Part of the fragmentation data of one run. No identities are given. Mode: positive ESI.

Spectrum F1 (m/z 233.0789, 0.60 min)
strong (>30%): 84.959 143.999 233.079
medium (5-30%): 84.080 86.098 125.981 129.001 144.995 145.017 162.004 167.943 174.118 178.960 178.999 193.001 197.010 209.011 223.021

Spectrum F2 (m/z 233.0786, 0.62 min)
strong (>30%): 233.081
medium (5-30%): 84.961 87.093 95.084 98.096 105.019 125.987 134.061 137.059 144.000 144.955 145.005 162.967 163.009 170.977 181.038 207.014 223.051

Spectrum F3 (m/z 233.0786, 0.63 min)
strong (>30%): 233.079
medium (5-30%): 84.960 86.095 100.969 115.029 115.076 118.996 143.998 148.025 154.984 162.965 163.024 168.180 186.041 194.943 209.980 215.018 218.068

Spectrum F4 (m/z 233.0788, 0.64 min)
strong (>30%): 233.080
medium (5-30%): 84.958 86.096 86.956 125.987 145.020 181.043 190.964
weak (<5%): 95.084 134.983 143.997 149.982 155.974 181.021 186.025 192.994 205.031 215.020

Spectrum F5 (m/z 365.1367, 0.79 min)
strong (>30%): 365.136
medium (5-30%): 84.081 105.047 133.077 136.934 144.960 145.053 146.947 149.006 169.996 199.067 229.076 294.932 294.966 295.047 346.159 346.909 348.124

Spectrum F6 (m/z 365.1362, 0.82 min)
strong (>30%): 365.138
medium (5-30%): 103.057 156.947 166.946 167.065 173.015 174.871 191.025 215.020 222.864 226.011 233.082 242.073 242.964 245.109 318.865 321.200 326.017

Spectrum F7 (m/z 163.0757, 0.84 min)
strong (>30%): 84.959 105.033 163.078
medium (5-30%): 77.041 84.935 85.027 85.962 100.932 102.973 106.038 120.017 128.934 131.003 132.995 143.996 144.959 145.019 151.027

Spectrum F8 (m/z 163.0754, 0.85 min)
strong (>30%): 84.959 105.033 163.078
medium (5-30%): 86.953 100.993 102.972 111.045 114.955 116.974 116.987 117.982 126.029 127.076 145.020 145.105 145.958 146.972 153.027

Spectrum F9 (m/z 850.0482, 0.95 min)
strong (>30%): 808.003
medium (5-30%): 228.907 543.962 675.968 808.996 850.049
weak (<5%): 233.080 245.932

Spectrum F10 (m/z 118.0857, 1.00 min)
strong (>30%): 118.085
medium (5-30%): 99.044 101.058 103.053

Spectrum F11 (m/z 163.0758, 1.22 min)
strong (>30%): 84.960 105.034 163.077
medium (5-30%): 75.045 85.027 90.949 99.969 103.951 117.983 120.946 120.981 136.962 144.994
weak (<5%): 145.015

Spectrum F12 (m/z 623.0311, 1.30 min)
strong (>30%): 149.064 212.914 245.936 247.931 248.918 288.930 331.958 413.981 477.988 540.006 558.022 623.034
medium (5-30%): 167.939 186.965 227.927 248.984 269.935 455.988

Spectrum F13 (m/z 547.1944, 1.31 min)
strong (>30%): 337.106
medium (5-30%): 81.035 82.980 116.959 167.011 227.955 233.154 295.014 335.039 338.111 340.277 368.961 400.120 411.146 421.008 444.940
weak (<5%): 407.052 437.047

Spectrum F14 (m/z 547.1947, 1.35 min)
strong (>30%): 337.107
medium (5-30%): 175.034 179.002 233.081 254.958 272.997 273.992 291.870 335.072 338.106 338.131 356.898 369.970 389.056 404.745 415.927 442.484 528.507

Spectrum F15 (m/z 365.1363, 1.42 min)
strong (>30%): 365.136
medium (5-30%): 86.095 87.032 100.942 113.070 123.041 130.997 145.096 158.090 179.038 188.094 203.027 235.914 266.957 282.158 290.102 329.176 347.196

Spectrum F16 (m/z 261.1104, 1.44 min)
strong (>30%): 261.112
medium (5-30%): 83.051 84.960 86.097 97.969 121.092 128.985 141.956 149.012 161.864 169.016 169.927 192.012 218.995 226.009 242.168 243.131 259.027

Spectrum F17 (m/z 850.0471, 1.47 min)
strong (>30%): 807.999
medium (5-30%): 130.155 216.959 227.917 228.910 245.938 246.917 302.001 319.942 563.983 635.987 655.961 657.005 675.978 693.989 809.015 850.044
weak (<5%): 165.963

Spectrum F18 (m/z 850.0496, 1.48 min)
strong (>30%): 808.003
medium (5-30%): 175.989 225.926 227.927 228.911 232.922 237.950 245.942 246.910 299.925 319.943 411.951 675.972 693.990 764.170 809.004 850.050
weak (<5%): 171.998

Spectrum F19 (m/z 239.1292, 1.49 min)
strong (>30%): 105.033 163.074
medium (5-30%): 78.988 84.958 88.953 95.086 97.102 106.038 106.991 110.020 117.091 136.934 153.050 161.998 164.042 183.097 205.008 237.197

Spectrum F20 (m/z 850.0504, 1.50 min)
strong (>30%): 808.003
medium (5-30%): 155.980 216.960 227.926 229.924 243.939 245.940 304.920 319.934 350.973 452.941 543.973 583.979 695.982 808.988 850.057
weak (<5%): 286.800 590.639

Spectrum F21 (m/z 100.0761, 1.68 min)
strong (>30%): 100.075
medium (5-30%): 97.025

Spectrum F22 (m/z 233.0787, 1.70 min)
strong (>30%): 233.075
medium (5-30%): 84.961 86.993 102.948 102.971 116.079 125.985 131.976 143.992 144.963 145.053 147.958 163.029 167.017 177.981 207.030 212.945 214.953

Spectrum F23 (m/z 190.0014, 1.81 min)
strong (>30%): 84.960 163.025
medium (5-30%): 86.097 90.903 99.003 105.001 119.020 120.976 125.987 134.978 143.995 145.016 146.000 150.010 152.948 159.033 168.043 182.041

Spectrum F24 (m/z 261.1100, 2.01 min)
strong (>30%): 261.110
medium (5-30%): 83.021 84.958 100.079 101.061 128.983 141.958 145.070 159.971 169.992 180.055 201.184 214.156 218.052 223.274 233.076 234.979 242.140

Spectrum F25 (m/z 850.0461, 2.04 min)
strong (>30%): 808.002 809.000
medium (5-30%): 164.959 175.987 211.974 215.976 228.909 245.935 249.910 280.033 290.934 345.032 523.952 543.949 563.975 635.965 675.984 694.367

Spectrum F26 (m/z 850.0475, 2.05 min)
strong (>30%): 808.004
medium (5-30%): 246.922 543.955 675.977 808.996 850.040
weak (<5%): 245.933 451.950 810.017

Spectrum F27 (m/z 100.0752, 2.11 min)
strong (>30%): 100.075
medium (5-30%): 80.995

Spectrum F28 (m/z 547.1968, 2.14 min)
strong (>30%): 233.078 337.109
medium (5-30%): 181.900 226.830 261.108 269.970 275.905 288.788 338.108 338.986 399.866 415.924 417.084 426.928 433.942 435.987 448.771 543.092

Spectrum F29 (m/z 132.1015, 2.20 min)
strong (>30%): 84.958 86.096 132.102
medium (5-30%): 87.100 93.021 102.970 113.965 114.968 121.029

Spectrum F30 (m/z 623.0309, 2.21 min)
strong (>30%): 185.950 212.917 227.926 228.912 229.921 243.943 245.935 247.934 248.909 254.931 270.928 331.952 393.971 413.979 455.983 476.001 558.006 623.030

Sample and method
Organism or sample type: Homo sapiens
Instrument: maXis
Recent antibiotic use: <1 week
Extract: ethanol extraction
Material: stool
Study: CMI - UVA Fecal Metabolomics 10.11.2018
